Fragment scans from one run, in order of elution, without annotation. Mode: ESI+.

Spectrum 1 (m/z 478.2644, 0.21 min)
m/z: 111.0455 155.0701 156.0749 173.0831 217.1100 389.1800 433.2071 434.2082 478.2650
Int.: 6 82 6 16 14 21 100 30 57

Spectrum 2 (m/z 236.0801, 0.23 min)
m/z: 155.0722 163.0274 169.9329 183.9117 201.9224 203.9413 213.9223 214.0886 231.9332 236.0800
Int.: 34 15 18 19 24 22 100 16 19 45

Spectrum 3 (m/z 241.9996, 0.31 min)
m/z: 84.9602 102.0917 123.1169 190.9885 193.1385 218.9520 218.9834 219.9845 220.9851 236.9586
Int.: 17 31 13 13 15 11 100 35 24 16

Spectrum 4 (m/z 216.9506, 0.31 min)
m/z: 83.0496 84.9602 101.0600 111.0442 114.0915 115.0948 129.0546 155.0701 173.0806 210.9520
Int.: 9 23 6 28 100 7 12 56 41 11

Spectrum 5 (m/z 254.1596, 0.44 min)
m/z: 89.0603 149.0709 175.0863 192.0766 193.0822 193.0997 209.1064 210.1089 219.1128 236.1388
Int.: 10 17 11 90 10 14 100 12 25 14

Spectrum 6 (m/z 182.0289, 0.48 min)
m/z: 113.9639 116.9663 130.9818 131.9742 141.9584 144.9973 156.9973 159.0130 159.9689 160.0133
Int.: 92 16 21 55 15 15 8 100 25 11

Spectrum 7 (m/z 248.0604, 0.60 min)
m/z: 84.9610 111.0443 114.0928 115.0768 118.0875 155.0720 217.1085 224.9302 232.0712 248.0618
Int.: 37 75 100 38 37 42 25 58 80 77

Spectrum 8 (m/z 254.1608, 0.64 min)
m/z: 89.0601 107.0716 149.0708 175.0501 192.0764 193.0823 193.0995 209.1029 210.1060
Int.: 5 3 24 3 100 12 7 51 7

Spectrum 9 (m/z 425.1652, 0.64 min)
m/z: 217.0693 231.0644 231.0849 232.0886
Int.: 37 6 100 13

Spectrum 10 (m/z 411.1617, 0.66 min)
m/z: 94.9143 141.1456 141.9365 217.0729 251.1582 262.9789 303.0366 411.1619
Int.: 1 1 1 10 2 1 1 100

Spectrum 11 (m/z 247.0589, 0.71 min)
m/z: 100.0767 114.0915 115.0950 158.1196 159.1229 215.0919 224.9309 229.1005 231.0902 247.0588
Int.: 3 36 19 3 5 4 3 4 3 100

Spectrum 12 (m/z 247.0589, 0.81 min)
m/z: 84.9608 100.0768 114.0915 115.0949 151.9782 158.1198 159.1230 224.9299 232.0751 247.0588
Int.: 2 2 36 23 1 5 4 2 1 100

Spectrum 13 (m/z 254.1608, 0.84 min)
m/z: 149.0708 175.0501 192.0766 193.0803 209.1031 210.1062
Int.: 8 3 100 11 53 7

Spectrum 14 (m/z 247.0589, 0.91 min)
m/z: 84.9611 100.0768 114.0915 115.0949 142.0874 159.1230 224.9291 232.0734 237.9098 247.0589
Int.: 8 7 69 46 4 13 6 7 5 100

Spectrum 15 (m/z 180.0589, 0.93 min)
m/z: 111.9685 121.0776 124.0508 129.9803 130.9819 149.0708 158.9767 174.9848 176.9808 180.0587
Int.: 12 9 7 6 13 34 10 10 5 100

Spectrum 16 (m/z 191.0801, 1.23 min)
m/z: 101.0600 105.9632 111.0444 116.9663 139.9819 149.0708 155.0702 167.9768 173.0809 191.0814
Int.: 27 17 19 49 64 71 19 100 50 24

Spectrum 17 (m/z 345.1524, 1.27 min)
m/z: 111.0454 114.0928 140.0701 155.0718 173.0834 217.1096 322.8684 327.8297 345.1518
Int.: 2 2 8 10 7 2 3 2 100

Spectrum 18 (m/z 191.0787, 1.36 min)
m/z: 101.0600 111.0443 116.9662 129.0547 139.9819 149.0707 155.0700 167.9768 173.0808 191.0812
Int.: 40 32 50 26 69 59 27 100 78 30

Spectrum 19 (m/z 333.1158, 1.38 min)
m/z: 155.8418 159.9220 231.0853 289.0949
Int.: 80 84 100 89

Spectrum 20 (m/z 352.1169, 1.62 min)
m/z: 84.9602 111.0453 138.1281 155.0710 173.0830 217.1094
Int.: 52 63 46 80 50 100

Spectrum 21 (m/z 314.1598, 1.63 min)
m/z: 102.0917 106.0653 108.0684 123.0918 123.1183 124.0953 149.0708 166.0973 167.1177 271.1553
Int.: 27 4 4 100 5 8 26 7 4 4

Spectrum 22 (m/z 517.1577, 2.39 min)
m/z: 273.0643 301.0591 302.0624 319.0696 320.0728
Int.: 3 100 14 37 5

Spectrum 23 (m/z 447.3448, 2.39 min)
m/z: 89.0602 103.0756 133.0876 147.1034 149.0727 155.0724 193.0999 301.0588 302.0671 319.0698
Int.: 23 29 16 11 12 25 12 100 10 47

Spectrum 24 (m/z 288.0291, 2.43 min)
m/z: 114.0916 123.1169 158.1174 159.0670 163.0278 173.9972 178.9999 181.0619 202.1070 288.0284
Int.: 8 7 18 10 11 16 7 100 10 38

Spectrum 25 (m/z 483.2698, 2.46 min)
m/z: 83.0860 149.0708 167.0813 168.0849 249.1593
Int.: 20 13 100 10 12

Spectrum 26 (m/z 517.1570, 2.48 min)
m/z: 273.0644 301.0591 302.0624 319.0696 320.0731
Int.: 4 100 14 37 5

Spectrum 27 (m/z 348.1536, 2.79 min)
m/z: 114.0916 157.0836 175.0450 188.0793 189.0828 214.0586 232.0689 233.0721 331.1249 348.1529
Int.: 2 2 6 21 2 3 43 5 3 100

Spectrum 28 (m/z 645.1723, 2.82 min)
m/z: 119.0017 145.0167 163.0276 181.0381 191.0225 192.0258 209.0330 365.0651 366.0683 383.0755
Int.: 7 6 65 19 97 6 19 100 19 19

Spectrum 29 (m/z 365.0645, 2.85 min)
m/z: 84.9601 119.0016 137.0121 145.0169 163.0275 181.0381 191.0224 192.0260 209.0330 365.0650
Int.: 11 18 9 8 100 30 98 6 20 34

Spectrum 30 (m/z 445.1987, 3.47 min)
m/z: 89.0602 103.0756 106.0654 123.0918 124.0952 147.1014 149.0708 271.1548 297.1342 445.1975
Int.: 14 20 6 100 9 7 38 9 10 7

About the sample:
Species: Homo sapiens
Instrument: Q Exactive
Preparation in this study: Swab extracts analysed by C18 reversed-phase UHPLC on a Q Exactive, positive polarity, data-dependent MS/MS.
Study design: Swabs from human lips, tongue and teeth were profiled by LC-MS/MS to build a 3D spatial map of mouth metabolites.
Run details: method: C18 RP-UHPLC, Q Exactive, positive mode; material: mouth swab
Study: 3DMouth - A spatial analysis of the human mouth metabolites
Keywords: Human, Swab, Mouth, Teeth
